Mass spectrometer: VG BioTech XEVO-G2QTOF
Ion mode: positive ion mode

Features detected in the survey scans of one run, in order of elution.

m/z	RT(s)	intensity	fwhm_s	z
249.119	767	3.7e2	1	-
145.050	767	5.6e2	1	-
447.048	767	4.5e2	1	-
335.071	767	3.7e2	1	-
236.992	767	4.8e2	1	-
382.930	767	4.3e2	1	-
203.563	767	4.0e2	1	-
127.038	767	5.6e2	1	-
236.988	767	4.6e2	1	-
399.044	767	4.0e2	1	-
341.902	767	3.8e2	1	-
221.537	767	3.5e2	1	-
85.028	767	3.2e2	1	-
221.993	767	3.8e2	1	-
449.101	767	3.6e2	1	-
137.964	767	6.6e2	2	-
160.025	767	5.9e2	1	-
282.996	767	5.2e2	1	-
284.991	767	4.6e2	1	-
211.000	767	3.0e2	1	-
176.968	767	3.0e2	1	-
225.195	767	4.7e2	1	-
98.961	767	3.9e2	2	-
304.895	767	3.9e2	2	-
345.917	767	3.7e2	1	-
309.013	767	3.2e2	1	-
354.091	767	2.9e2	1	-
289.979	767	7.5e2	2	-
153.959	767	5.8e2	2	-
153.032	767	5.7e2	2	-
113.102	767	5.2e2	2	-
200.025	767	5.1e2	1	-
94.546	767	4.1e2	2	-
257.937	767	3.6e2	1	-
91.007	768	6.3e2	2	-
190.978	768	5.7e2	2	-
117.959	768	5.0e2	2	-
220.542	768	4.7e2	1	-
332.919	768	4.3e2	1	-
113.518	768	3.8e2	1	-
89.008	768	3.7e2	2	-
295.892	768	3.6e2	2	-
125.968	768	3.6e2	1	-
315.928	768	3.4e2	1	-
218.980	768	3.2e2	1	-
143.991	768	6.4e2	1	-
89.507	768	6.4e2	1	-
92.502	768	6.2e2	1	-
153.994	768	3.3e2	2	-
153.035	768	3.1e2	1	-
154.966	768	6.6e2	5	-
176.951	768	5.2e2	2	-
190.981	768	4.3e2	1	-
286.906	768	4.3e2	1	-
109.521	768	8.3e2	2	-
293.883	768	6.1e2	1	-
176.955	768	5.7e2	1	-
92.005	768	4.7e2	1	-
141.958	768	8.1e2	2	-
231.975	768	4.5e2	1	-
125.985	768	4.2e2	2	-
181.013	768	3.1e2	1	-
147.952	768	3.1e2	1	-
295.885	768	3.0e2	1	-
203.971	768	5.7e2	2	-
138.978	768	5.0e2	1	-
157.972	768	3.5e2	1	-
202.997	768	3.5e2	1	-
100.509	768	3.3e2	2	-
174.956	768	8.3e2	2	-
167.012	768	5.8e2	2	-
132.530	768	5.4e2	3	-
284.912	768	5.4e2	2	-
102.033	768	5.0e2	3	-
145.982	768	3.1e2	2	-
99.512	769	6.7e2	2	-
284.906	769	4.6e2	3	-
180.006	769	3.6e2	2	-
174.959	769	3.9e2	2	-
199.986	769	2.9e2	1	-
224.991	769	4.1e2	1	-
258.913	770	3.1e2	1	-
313.906	770	3.3e2	1	-
181.988	770	3.0e2	1	-
169.977	770	4.9e2	3	-
154.989	770	4.7e2	1	-
182.987	771	4.8e2	1	-
174.956	771	4.1e2	1	-
185.991	771	3.1e2	1	-
125.964	771	3.6e2	1	-
182.986	772	6.9e2	1	-
242.986	772	4.6e2	1	-
224.990	772	4.2e2	2	-
160.982	772	3.4e2	2	-
183.969	772	3.1e2	1	-
108.959	772	3.0e2	2	-
165.983	773	8.2e2	8	-
149.988	773	7.0e2	3	-
158.988	773	3.1e2	1	-
141.958	773	4.3e2	2	-
102.013	773	3.6e2	2	-
182.983	773	6.9e2	1	-
140.951	773	5.0e2	3	-
154.966	773	4.0e2	2	-
130.008	773	8.0e2	4	-
172.958	773	5.6e2	1	-
176.952	773	4.6e2	1	-
258.913	774	4.0e2	1	-
178.986	774	3.0e2	1	-
341.812	775	3.0e2	1	-
241.883	775	5.8e2	1	-
253.906	775	3.7e2	1	-
195.989	775	3.8e2	1	-
256.916	775	7.9e2	2	-
354.834	775	3.2e2	1	-
254.917	775	7.3e2	1	-
241.879	775	6.5e2	1	-
160.981	775	3.4e2	2	-
249.914	775	4.8e2	1	-
229.934	775	3.0e2	1	-
258.886	775	4.3e2	1	-
354.843	776	3.1e2	1	-
110.520	776	3.4e2	0	-
341.806	776	3.2e2	1	-
195.993	776	6.4e2	2	-
284.913	776	4.9e2	2	-
144.983	776	5.2e2	4	-
284.909	776	3.4e2	1	-
258.911	776	3.0e2	0	-
254.914	776	7.7e2	3	-
171.991	776	3.8e2	1	-
186.984	777	3.8e2	1	-
143.040	777	4.9e2	2	-
90.506	777	5.3e2	4	-
178.989	777	4.4e2	0	-
144.979	777	4.0e2	1	-
199.987	777	3.9e2	1	-
102.013	777	4.3e2	4	-
130.008	777	7.7e2	3	-
111.521	778	4.4e2	1	-
195.995	778	6.0e2	1	-
102.011	778	3.5e2	0	-
141.983	778	4.1e2	3	-
111.524	778	3.4e2	1	-
127.971	778	3.2e2	1	-
112.518	778	3.0e2	2	-
137.987	778	3.1e2	3	-
178.992	778	3.0e2	1	-
113.018	778	3.0e2	2	-
109.022	778	3.2e2	4	-
110.521	779	5.7e2	7	-
195.992	779	5.5e2	3	-
144.981	779	3.6e2	2	-
98.512	780	5.3e2	4	-
169.967	780	4.6e2	3	-
154.966	780	4.3e2	4	-
183.987	781	4.0e2	1	-
199.991	782	3.8e2	1	-
202.952	782	5.7e2	5	-
241.884	782	6.2e2	3	-
282.908	782	3.7e2	2	-
126.972	783	5.5e2	4	-
156.964	783	3.0e2	2	-
199.988	783	5.9e2	5	-
169.965	783	5.2e2	4	-
154.966	783	5.4e2	4	-
142.958	783	3.2e2	2	-
195.994	783	6.6e2	5	-
202.951	783	6.0e2	2	-
111.983	783	3.4e2	1	-
282.914	783	3.0e2	1	-
172.956	784	3.4e2	1	-
158.002	784	8.1e2	9	-
140.995	784	3.3e2	1	-
195.995	784	4.5e2	0	-
111.519	784	3.0e2	1	-
199.985	784	4.1e2	1	-
183.989	784	4.0e2	1	-
156.968	785	3.9e2	3	-
241.880	785	4.3e2	1	-
195.993	785	5.5e2	2	-
183.987	785	3.3e2	1	-
159.966	785	5.5e2	5	-
97.969	785	3.2e2	3	-
144.983	785	3.2e2	1	-
169.964	785	5.2e2	1	-
241.886	786	4.4e2	1	-
159.961	786	4.2e2	2	-
111.522	786	4.0e2	1	-
154.967	786	5.5e2	4	-
182.962	786	6.0e2	3	-
156.965	787	4.5e2	1	-
142.961	787	3.0e2	1	-
195.995	787	5.1e2	2	-
202.951	788	5.4e2	1	-
110.523	788	3.6e2	1	-
195.992	788	3.3e2	2	-
156.968	788	3.7e2	3	-
111.986	788	3.3e2	0	-
180.992	788	3.0e2	1	-
